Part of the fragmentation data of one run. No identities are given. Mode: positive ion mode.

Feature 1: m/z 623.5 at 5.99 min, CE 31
587.2[5] | 426.3[100] | 370.3[19] | 314.3[5]

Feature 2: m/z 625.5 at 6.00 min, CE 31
428.1[62] | 427.0[100] | 426.3[23] | 372.3[7] | 371.3[15]
370.4[10] | 315.3[5]

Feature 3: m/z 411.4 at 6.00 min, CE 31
393.4[33] | 384.7[33] | 379.3[40] | 368.6[40] | 367.0[53]
366.1[34] | 365.0[49] | 352.1[31] | 350.9[100] | 350.1[34]

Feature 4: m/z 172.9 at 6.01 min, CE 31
141.1[100]

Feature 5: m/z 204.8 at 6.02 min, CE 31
187.1[4] | 186.2[6] | 179.1[23] | 177.0[7] | 173.0[4]
162.0[5] | 160.9[100] | 160.1[8] | 159.0[20]

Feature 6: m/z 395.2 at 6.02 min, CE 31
265.0[21] | 264.2[7] | 153.0[100]

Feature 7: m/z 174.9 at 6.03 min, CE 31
143.1[100]

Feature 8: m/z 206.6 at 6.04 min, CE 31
195.1[15] | 189.0[40] | 179.1[53] | 176.9[50] | 175.0[100]
174.0[70] | 163.0[73] | 162.0[23] | 161.0[35] | 151.0[19]

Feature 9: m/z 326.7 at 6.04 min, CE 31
312.5[9] | 294.8[100]

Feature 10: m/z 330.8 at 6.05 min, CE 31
316.7[6] | 315.9[5] | 298.8[100] | 297.8[28]

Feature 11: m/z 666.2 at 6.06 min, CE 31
648.5[74] | 647.4[100] | 643.0[45] | 635.6[45] | 634.8[88]
633.9[58] | 622.7[39] | 619.6[85] | 604.8[80] | 507.0[39]

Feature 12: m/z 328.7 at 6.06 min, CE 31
314.6[8] | 296.7[100]

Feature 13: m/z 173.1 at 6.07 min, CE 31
141.1[100]

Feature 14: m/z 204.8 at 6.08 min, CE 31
187.1[8] | 186.2[10] | 179.0[23] | 161.0[100] | 160.1[11]
159.0[9]

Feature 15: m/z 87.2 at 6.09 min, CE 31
69.1[67] | 57.1[12] | 55.1[100]

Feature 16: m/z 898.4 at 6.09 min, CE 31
881.7[100] | 863.7[10] | 603.5[7] | 601.5[55] | 599.5[52]

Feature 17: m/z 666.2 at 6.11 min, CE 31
648.9[67] | 647.5[100] | 646.5[48] | 641.6[52] | 634.4[38]
633.4[84] | 629.9[38] | 621.7[62] | 609.5[58] | 608.7[41]

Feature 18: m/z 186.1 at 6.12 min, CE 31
169.2[100] | 168.5[73] | 167.1[48] | 154.0[14] | 153.1[18]
151.0[22] | 141.0[7] | 139.1[8] | 123.1[32] | 110.0[40]

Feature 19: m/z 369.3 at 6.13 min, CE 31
287.2[52] | 259.2[53] | 257.2[55] | 243.2[100] | 233.2[69]
203.2[55] | 189.3[58] | 161.2[82] | 147.2[52] | 135.2[53]

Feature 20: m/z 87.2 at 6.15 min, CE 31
69.2[55] | 57.2[9] | 55.1[100]

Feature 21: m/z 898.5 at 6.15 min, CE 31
881.6[100] | 863.6[10] | 603.5[6] | 601.5[49] | 599.6[47]

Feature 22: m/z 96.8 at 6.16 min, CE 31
79.0[85] | 69.1[45] | 55.0[100]

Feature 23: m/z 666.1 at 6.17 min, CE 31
648.6[41] | 647.3[71] | 643.7[45] | 633.0[39] | 624.5[34]
621.3[28] | 620.1[32] | 609.4[100] | 603.0[35] | 461.2[28]

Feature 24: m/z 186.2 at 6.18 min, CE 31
169.0[100] | 168.3[32] | 167.1[32] | 157.1[9] | 154.1[8]
153.1[13] | 151.2[14] | 143.1[14] | 123.1[18] | 110.1[36]

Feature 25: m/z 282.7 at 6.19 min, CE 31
265.1[100] | 264.1[30] | 253.1[18] | 251.1[73] | 250.0[72]
239.1[27] | 237.0[41] | 236.0[17] | 223.1[23] | 153.1[59]

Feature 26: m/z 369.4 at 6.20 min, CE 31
287.3[50] | 259.3[50] | 257.3[56] | 243.2[100] | 233.3[53]
203.1[57] | 189.2[46] | 161.1[75] | 147.1[46] | 135.2[53]

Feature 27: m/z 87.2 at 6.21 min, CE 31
69.1[51] | 57.2[9] | 55.1[100]

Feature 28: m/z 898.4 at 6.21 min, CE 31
881.8[100] | 881.2[16] | 863.8[11] | 603.5[8] | 601.5[58]
599.5[63]

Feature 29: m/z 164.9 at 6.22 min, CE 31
133.1[100] | 132.3[7]

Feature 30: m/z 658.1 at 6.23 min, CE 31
657.8[40] | 640.7[53] | 639.5[70] | 638.6[90] | 637.3[33]
627.0[54] | 625.6[84] | 624.6[100] | 611.3[42] | 608.8[32]

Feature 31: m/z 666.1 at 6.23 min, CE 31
649.5[42] | 648.6[42] | 647.8[55] | 634.8[62] | 633.7[100]
632.6[37] | 609.4[80] | 605.5[71] | 553.4[25] | 536.1[27]

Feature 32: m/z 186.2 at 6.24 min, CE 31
169.1[100] | 168.5[59] | 167.1[42] | 154.0[12] | 153.1[12]
151.1[13] | 149.1[11] | 143.1[17] | 123.1[26] | 110.1[31]

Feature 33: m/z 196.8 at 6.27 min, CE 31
179.0[44] | 178.1[40] | 169.1[12] | 168.1[12] | 167.1[44]
165.0[33] | 163.9[100] | 154.1[23] | 153.1[22] | 152.2[11]

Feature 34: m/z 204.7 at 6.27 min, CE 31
187.1[53] | 186.1[56] | 179.0[21] | 177.0[8] | 173.0[22]
171.9[26] | 161.0[100] | 160.0[13] | 159.0[14] | 158.1[12]

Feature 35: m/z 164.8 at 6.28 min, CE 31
134.0[13] | 133.0[100] | 132.0[26] | 118.0[5]

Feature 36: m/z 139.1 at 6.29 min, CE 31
139.0[13] | 125.1[11] | 121.0[100] | 107.0[61]

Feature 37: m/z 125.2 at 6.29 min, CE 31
125.0[9] | 107.0[100] | 93.0[11]

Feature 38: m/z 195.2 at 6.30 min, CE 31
178.0[62] | 177.0[65] | 176.1[35] | 167.2[41] | 166.0[87]
165.0[57] | 164.0[100] | 163.0[49] | 152.1[40] | 151.0[74]

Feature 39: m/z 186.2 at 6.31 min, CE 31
169.0[100] | 168.1[47] | 167.0[89] | 157.1[19] | 154.0[60]
143.0[20] | 141.1[16] | 139.2[17] | 126.1[28] | 110.1[83]

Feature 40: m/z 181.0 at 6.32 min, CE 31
163.1[8] | 162.1[5] | 152.0[4] | 149.0[100] | 135.1[17]
134.1[62] | 133.2[43]

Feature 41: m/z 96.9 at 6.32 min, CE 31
79.1[100] | 69.0[89] | 67.0[17] | 55.2[20]

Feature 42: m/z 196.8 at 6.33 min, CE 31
164.0[100]

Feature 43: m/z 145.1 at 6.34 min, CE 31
127.0[100] | 99.1[24] | 85.1[23]

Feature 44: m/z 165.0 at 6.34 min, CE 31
134.0[37] | 133.0[100] | 132.0[63] | 118.0[14]

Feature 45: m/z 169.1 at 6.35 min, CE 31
151.1[100] | 150.3[26] | 141.1[25] | 140.2[6] | 137.0[71]
133.2[5] | 132.1[7] | 123.2[15] | 109.2[4] | 107.1[8]

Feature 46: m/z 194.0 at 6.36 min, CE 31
176.1[13] | 175.0[28] | 166.0[13] | 165.0[24] | 162.9[8]
162.0[100] | 161.1[22] | 150.0[7] | 149.0[54] | 147.0[25]

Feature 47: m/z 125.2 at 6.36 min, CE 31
125.0[10] | 107.0[100] | 93.0[12]

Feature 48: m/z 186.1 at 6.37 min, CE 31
170.0[13] | 169.0[43] | 168.3[38] | 167.1[70] | 157.1[15]
153.9[100] | 141.1[12] | 140.1[11] | 126.1[13] | 110.1[50]

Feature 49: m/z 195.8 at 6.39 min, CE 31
164.0[100]

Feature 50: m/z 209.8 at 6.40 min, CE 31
192.1[5] | 191.0[5] | 180.0[4] | 177.9[100] | 167.1[9]
164.0[7] | 163.1[9] | 139.1[8]

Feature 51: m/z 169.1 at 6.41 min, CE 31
151.1[100] | 150.3[24] | 141.1[27] | 137.0[44] | 123.1[16]
109.1[4] | 107.2[8]

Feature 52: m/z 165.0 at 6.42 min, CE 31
149.9[4] | 134.0[38] | 133.0[100] | 132.0[68] | 118.1[16]

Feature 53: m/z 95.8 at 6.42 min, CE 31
91.0[6] | 86.3[15] | 81.2[5] | 79.6[7] | 79.0[4]
78.3[7] | 77.4[13] | 68.1[39] | 67.2[100]

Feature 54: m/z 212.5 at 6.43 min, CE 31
195.1[100] | 194.1[49] | 185.1[10] | 184.0[15] | 181.0[48]
180.0[36] | 177.1[11] | 169.1[13] | 166.2[11] | 150.2[11]

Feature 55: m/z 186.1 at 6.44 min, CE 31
170.1[26] | 169.1[76] | 168.2[50] | 167.1[100] | 157.2[22]
153.9[32] | 140.2[15] | 139.2[17] | 123.2[15] | 110.1[73]

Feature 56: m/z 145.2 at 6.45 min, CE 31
127.0[100] | 99.1[27] | 85.1[13]

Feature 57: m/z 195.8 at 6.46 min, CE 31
164.1[100]

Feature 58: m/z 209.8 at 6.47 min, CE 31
192.1[5] | 177.9[100] | 177.1[8] | 167.1[7] | 164.0[7]
163.0[14] | 139.1[7]

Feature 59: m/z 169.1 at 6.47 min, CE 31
151.1[100] | 150.3[19] | 141.2[25] | 137.0[26] | 123.2[16]
107.1[8]

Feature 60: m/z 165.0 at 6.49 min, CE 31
134.0[35] | 133.0[100] | 132.0[60] | 118.0[15]

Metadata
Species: Rattus norvegicus
Mass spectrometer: Thermo Q Exactive Orbitrap
Study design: Study of cerebral metabolite pools in rat brain after acute cocaine injection and after withdrawal following repeated cocaine, compared with controls.
Sample: method: positive mode, reversed phase C18-PFP; material: brain tissue; chromatography: Reversed phase; ACE Excel 2 C18-PFP (100 x 2.1mm, 2um)
Project: Cocaine administration and withdrawal
